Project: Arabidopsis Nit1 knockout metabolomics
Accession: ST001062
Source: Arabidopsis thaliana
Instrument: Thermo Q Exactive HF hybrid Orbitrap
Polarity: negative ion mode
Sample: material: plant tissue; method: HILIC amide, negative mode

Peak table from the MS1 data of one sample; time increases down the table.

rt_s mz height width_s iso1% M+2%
303 101.023 8.1e5 6 - -
303 242.015 6.5e5 13 - -
303 224.005 4.9e5 12 4 -
303 205.994 2.8e5 12 - -
303 132.867 1.6e6 3 - -
303 614.174 7.4e5 3 22 -
303 146.965 6.3e5 5 - -
304 214.996 4.1e5 7 - -
304 162.939 2.2e5 4 - -
304 581.189 2.0e5 4 15 -
304 85.028 1.6e6 7 - -
304 283.031 2.0e5 4 - -
305 277.020 2.2e6 4 10 -
305 75.007 2.2e6 4 - -
305 399.170 5.0e5 6 22 -
305 422.131 2.0e5 4 - -
306 132.867 1.6e6 2 - -
306 136.862 4.2e5 7 - -
306 381.115 2.7e5 5 - -
306 364.125 3.1e6 5 17 -
306 640.153 2.7e6 3 28 8
306 134.864 1.0e6 7 - -
306 613.134 6.5e5 3 32 36
306 681.169 6.0e5 3 31 9
306 623.163 5.7e5 3 33 -
306 156.066 5.5e5 5 7 -
306 665.174 4.4e5 3 27 -
306 331.094 4.1e5 4 9 -
306 318.120 3.7e5 4 24 -
306 73.028 2.7e5 12 - -
306 64.129 2.3e5 3 - -
307 112.987 2.7e6 5 - -
307 132.867 1.2e6 3 - -
307 319.031 6.0e5 4 14 -
307 117.018 5.4e5 12 - -
307 406.136 2.8e5 4 - -
307 379.125 2.5e5 5 - -
308 261.025 2.4e6 5 10 -
308 297.119 1.6e6 4 11 -
308 516.151 4.1e5 3 29 -
308 576.113 3.0e5 2 26 -
309 96.959 1.3e6 1 - -
309 317.882 6.6e5 5 - -
309 542.051 4.0e5 2 - -
309 141.867 2.6e5 13 - -
309 191.854 2.6e5 13 - -
309 299.986 2.6e5 4 - -
310 187.860 2.3e6 16 3 67
310 214.880 2.1e6 16 - -
310 216.877 6.5e5 16 - -
310 168.886 2.8e5 13 - -
311 197.807 2.6e6 5 2 48
311 195.810 2.1e6 4 - -
311 351.862 1.2e6 9 8 92
311 315.885 1.0e6 10 7 -
311 132.867 9.9e5 4 - -
311 355.856 4.0e5 5 - -
311 201.802 2.7e5 5 - -
311 421.165 2.4e5 4 12 -
312 301.020 1.5e6 4 14 2
312 371.099 4.9e5 4 23 -
312 243.899 2.2e5 6 - -
314 111.008 2.5e6 3 - -
314 341.085 2.3e6 3 11 8
314 487.125 1.8e6 3 30 5
314 103.002 1.5e6 4 - -
314 189.003 1.3e6 4 6 -
314 322.093 8.4e5 4 15 -
314 311.135 4.1e5 5 13 -
314 381.031 2.3e5 4 - -
314 297.119 3.0e6 4 12 2
314 96.959 1.7e6 4 - -
314 395.193 2.6e5 5 - -
315 194.927 2.0e5 5 - -
315 96.959 2.5e6 3 - -
315 557.022 1.5e6 3 20 14
315 486.141 1.3e6 4 26 5
315 160.841 1.0e6 13 - -
315 162.838 1.0e6 14 - -
315 299.985 8.5e5 3 - -
315 119.266 6.7e5 4 - -
315 100.932 6.4e5 8 - -
315 164.835 3.7e5 13 - -
315 119.269 3.2e5 4 - -
315 241.002 2.6e5 3 - -
315 315.012 2.4e5 3 - -
315 320.959 2.4e5 2 - -
315 446.046 2.2e5 2 28 -
316 91.002 2.1e6 18 - -
317 475.146 4.7e5 7 22 -
318 111.008 2.3e6 11 - -
318 505.258 1.4e6 2 24 -
318 71.013 1.1e6 6 - -
318 101.023 6.6e5 5 - -
318 258.011 3.0e5 2 - -
318 117.018 4.0e5 6 - -
319 112.987 1.7e6 3 - -
319 85.028 8.7e5 5 - -
319 327.109 1.2e6 3 16 4
319 132.867 9.2e5 5 - -
319 223.046 5.5e5 5 9 -
319 177.040 2.5e5 5 - -
319 492.104 2.1e5 2 - -
320 494.080 1.7e6 2 21 8
320 554.347 1.3e6 2 32 -
322 175.024 1.2e6 5 7 -
322 241.899 1.1e6 3 - -
322 146.965 9.1e5 5 - -
322 606.123 4.4e5 3 28 -
322 243.899 3.0e5 7 - -
322 162.939 3.0e5 7 - -
322 483.273 2.2e5 3 - -
322 213.078 3.9e5 27 - -
323 505.258 1.8e6 2 26 -
323 554.347 1.2e6 2 - -
323 133.013 1.1e6 2 - -
323 71.013 9.3e5 1 - -
323 101.023 6.2e5 5 - -
323 100.003 5.5e5 5 - -
323 273.025 5.0e5 5 - -
323 325.114 4.2e5 4 13 -
323 117.018 4.2e5 2 - -
323 400.074 2.3e5 3 - -
324 112.984 3.5e5 19 - -
324 129.018 2.9e6 2 - -
324 492.104 2.2e5 3 28 -
326 279.037 8.4e5 4 10 -
326 606.123 5.9e5 2 21 -
326 72.992 3.9e5 9 - -
326 117.018 3.3e5 6 - -
326 440.024 2.7e5 4 20 -
326 189.033 2.1e5 6 - -
326 766.149 2.1e5 3 - -
327 480.064 3.2e6 3 21 7
327 121.028 3.7e5 5 - -
327 717.109 2.2e5 4 37 -
327 297.119 1.4e6 4 10 -
327 701.135 2.1e5 4 43 -
328 533.167 2.9e5 3 23 -
328 149.023 1.1e6 9 10 52
328 71.012 9.3e5 19 - -
328 111.008 9.2e5 4 - -
328 531.100 6.3e5 12 25 -
328 679.153 3.4e5 3 30 -
329 115.002 1.6e6 12 4 -
329 438.998 7.7e5 7 21 -
329 248.080 4.0e5 6 - -
329 84.768 1.7e6 9 - -
329 179.071 1.0e6 9 13 -
329 84.769 9.6e5 9 - -
329 164.047 8.1e5 8 13 -
329 437.040 6.3e5 2 - -
329 85.019 2.9e5 9 - -
329 105.514 2.1e5 2 - -
330 108.515 5.1e5 3 - -
330 108.518 2.6e5 3 - -
330 438.053 2.1e5 2 - -
330 96.959 2.4e6 2 - -
330 514.019 5.2e5 2 - -
331 91.002 2.1e6 4 - -
331 310.123 5.2e5 4 16 -
332 96.959 3.4e5 1 - -
332 121.028 3.4e5 7 - -
332 444.101 3.1e5 4 - -
332 426.068 2.8e5 9 27 -
332 99.008 1.7e6 4 - -
332 234.041 1.1e6 4 12 -
332 339.053 8.7e5 8 - -
332 338.958 8.4e5 8 - -
332 135.044 7.9e5 3 11 -
332 114.030 4.2e5 3 - -
332 679.153 3.7e5 3 37 -
332 97.003 3.3e5 3 - -
332 574.121 2.3e5 3 - -
332 323.041 2.0e5 3 - -
333 339.191 4.7e5 5 - -
333 101.023 4.6e5 7 - -
333 701.135 3.1e5 6 49 -
333 223.056 2.3e5 5 - -
333 717.109 2.9e5 5 33 -
334 91.002 2.0e6 10 - -
335 103.002 4.6e5 3 - -
335 133.050 2.5e5 9 - -
335 377.028 2.0e5 13 - -
335 211.024 1.6e6 4 9 -
335 101.023 4.4e5 2 - -
336 103.002 4.7e5 8 - -
336 250.072 3.9e5 7 15 -
336 87.008 3.8e5 11 - -
336 72.992 3.3e5 11 - -
336 192.033 2.6e5 7 - -
336 299.090 2.3e5 3 - -
336 292.031 2.2e5 12 - -
337 129.018 2.1e6 10 6 -
337 275.152 1.0e6 4 17 -
337 440.024 4.0e5 7 18 -
337 326.109 2.7e5 3 - -
337 229.000 2.0e5 9 - -
337 351.166 6.9e5 4 18 -
338 489.152 2.3e5 3 30 -
339 99.008 2.4e6 7 - -
339 111.008 1.2e6 9 - -
339 101.023 4.7e5 4 - -
339 535.147 2.7e5 4 29 -
339 297.119 2.7e5 6 19 -
339 537.198 2.2e5 4 33 -
339 339.186 2.0e5 4 - -
339 256.020 4.9e5 11 - -
339 408.044 2.1e5 3 18 -
340 464.279 1.0e6 4 - -
340 83.013 2.3e5 11 - -
340 229.997 2.3e5 10 24 -
340 508.099 8.8e5 3 16 11
340 347.026 4.2e5 8 15 -
341 228.000 7.2e5 10 - -
341 146.965 5.0e5 6 - -
341 208.986 2.7e5 10 - -
342 111.008 1.2e6 3 - -
342 465.282 2.9e5 4 - -
342 206.049 2.0e5 3 - -
342 306.962 1.1e6 2 - -
342 457.208 3.4e5 2 21 -
342 411.203 2.1e5 3 - -
342 341.124 7.8e5 4 20 -
342 241.899 5.3e5 8 - -
342 257.819 3.5e5 2 - -
342 255.822 3.2e5 2 - -
342 351.862 2.6e5 2 - -
342 353.859 2.3e5 3 - -
343 214.880 1.6e6 5 - -
343 189.857 1.2e6 5 - -
343 216.877 4.7e5 6 - -
343 164.835 2.6e5 5 - -
343 141.867 2.0e5 6 - -
344 463.936 2.1e5 4 - -
344 100.932 7.6e5 11 - -
345 105.011 3.0e6 3 - -
345 74.989 4.1e5 3 - -
345 95.951 4.1e5 3 - -
345 105.262 4.0e5 3 - -
345 422.009 2.8e5 3 - -
345 105.513 2.6e5 3 - -
345 95.949 2.4e5 3 - -
345 841.102 3.3e6 3 32 33
345 105.014 1.6e6 3 - -
345 197.807 1.4e6 5 - -
345 424.038 1.4e6 3 14 -
345 195.810 1.1e6 5 - -
345 320.959 8.6e5 3 - -
345 178.036 7.9e5 3 - -
345 199.805 7.7e5 5 - -
345 518.013 7.1e5 3 9 -
345 194.927 6.8e5 3 - -
345 452.019 6.4e5 3 - -
345 241.002 5.9e5 3 - -
345 501.912 5.2e5 2 - -
345 134.894 5.0e5 5 - -
345 315.885 4.6e5 5 - -
345 105.510 4.3e5 3 - -
345 409.724 3.3e5 4 - -
345 317.882 3.2e5 2 - -
345 430.762 3.0e5 4 - -
345 74.990 2.7e5 3 - -
345 98.955 2.6e5 3 - -
345 257.993 2.3e5 3 - -
345 207.051 2.2e5 4 - -
345 465.934 2.1e5 3 - -
345 488.034 2.1e5 6 - -
345 519.971 2.1e5 5 - -
346 187.860 2.0e6 5 - -
346 99.008 1.4e6 3 - -
346 160.841 8.9e5 5 - -
346 162.838 8.0e5 5 - -
346 191.855 2.3e5 2 - -
346 173.925 2.0e5 5 - -
347 309.062 7.7e5 4 16 -
347 133.050 4.5e5 2 - -
347 349.151 3.9e5 3 - -
347 103.002 3.6e5 11 - -
347 175.060 2.0e5 11 - -
347 91.002 2.0e6 5 - -
348 431.120 4.5e5 3 22 -
348 387.079 3.0e5 3 16 -
348 831.505 1.0e6 2 47 -
348 833.520 8.1e5 3 48 15
348 112.987 7.8e5 12 6 -
348 195.029 6.9e5 5 12 -
348 133.050 5.3e5 4 - -
348 145.013 5.0e5 10 - -
348 147.065 4.1e5 9 - -
348 385.114 3.7e5 3 18 -
349 85.028 4.6e5 7 - -
349 129.018 2.1e6 10 - -
349 487.125 1.8e6 3 30 5
349 161.045 2.4e5 14 - -
349 225.061 2.2e5 9 - -
349 221.118 2.0e5 3 - -
350 94.980 6.6e5 1 - -
350 498.162 1.4e6 3 23 6
350 544.168 1.3e6 3 26 6
350 561.158 8.8e5 3 27 7
350 287.008 4.2e5 4 - -
350 534.139 2.5e5 3 - -
351 132.867 5.7e5 5 - -
351 347.026 3.5e5 8 15 -
351 197.066 2.2e6 5 7 -
351 187.860 9.2e5 4 - -
351 94.980 6.3e5 2 - -
351 241.899 5.3e5 4 - -
351 214.057 2.5e5 5 - -
351 160.841 2.2e5 4 - -
352 214.880 9.4e5 4 - -
352 189.857 5.8e5 4 - -
352 175.024 3.4e5 10 6 -
352 216.877 2.8e5 4 - -
352 162.838 2.4e5 4 - -
352 236.005 3.0e6 11 7 -
352 99.008 2.2e6 8 - -
352 185.031 1.2e6 9 6 30
352 133.013 1.1e6 6 - -
352 228.037 9.2e5 9 - -
352 179.055 9.0e5 9 8 -
352 146.965 6.7e5 3 - -
352 89.023 6.4e5 8 - -
352 101.023 5.8e5 8 - -
352 535.146 5.4e5 3 29 -
352 85.028 4.9e5 5 - -
352 116.927 4.3e5 7 - -
352 242.052 4.2e5 8 - -
352 215.032 3.7e5 7 - -
352 365.124 3.5e5 4 19 -
352 197.807 3.2e5 4 - -
352 208.985 3.1e5 8 6 36
352 142.025 2.9e5 9 - -
352 113.023 2.5e5 10 - -
352 63.503 2.4e5 22 - -
352 174.012 2.1e5 10 - -
352 162.939 2.0e5 4 - -
353 374.059 1.6e6 3 12 7
353 132.867 8.1e5 5 - -
353 134.864 5.1e5 8 - -
353 115.002 3.7e5 5 - -
353 424.051 3.1e5 4 9 -
353 87.007 3.1e5 6 - -
353 100.003 3.0e5 11 - -
353 72.992 2.8e5 5 - -
353 195.810 2.7e5 4 - -
353 91.002 2.1e6 8 - -
353 112.987 7.7e5 5 - -
354 339.108 2.4e6 4 18 -
354 406.031 6.3e5 3 11 11
354 133.050 4.5e5 6 - -
354 656.148 3.2e5 2 32 -
355 149.023 9.0e5 2 - -
355 100.932 6.1e5 4 - -
355 533.167 4.8e5 3 34 -
355 121.028 4.6e5 2 - -
356 231.932 7.2e5 16 - -
357 701.135 6.7e5 3 30 -
357 218.030 2.0e5 9 - -
357 71.013 3.4e6 4 4 -
357 208.037 3.2e6 4 11 -
357 115.002 3.0e6 6 5 -
357 84.769 3.0e6 4 - -
357 164.047 3.0e6 5 12 -
357 191.019 1.8e6 13 - -
357 193.014 1.2e6 4 - -
357 207.030 1.0e6 3 - -
357 163.039 7.6e5 4 - -
357 371.135 7.5e5 2 - -
357 337.151 6.7e5 2 - -
357 75.463 6.5e5 2 - -
357 717.110 6.2e5 3 - -
357 135.044 5.6e5 3 - -
357 169.788 5.4e5 3 - -
357 85.020 4.6e5 4 - -
357 340.793 4.5e5 2 - -
357 337.362 4.3e5 2 - -
357 323.041 3.8e5 1 - -
357 68.006 3.3e5 4 - -
357 169.793 3.2e5 2 - -
357 513.089 3.1e5 3 - -
357 383.063 3.1e5 5 - -
357 346.823 3.1e5 3 - -
357 480.000 2.9e5 5 - -
357 147.044 2.7e5 3 - -
357 223.979 2.6e5 2 - -
357 549.110 2.4e5 2 - -
357 222.148 2.2e5 2 - -
358 121.028 2.5e6 4 6 -
358 321.062 2.3e6 5 16 -
358 75.462 1.8e6 3 - -
358 179.071 8.9e5 4 - -
358 85.019 7.5e5 6 - -
358 71.011 6.3e5 6 - -
358 75.573 5.6e5 3 - -
358 348.072 3.8e5 3 - -
358 331.567 3.1e5 4 - -
358 519.100 3.1e5 4 - -
358 119.049 3.1e5 2 - -
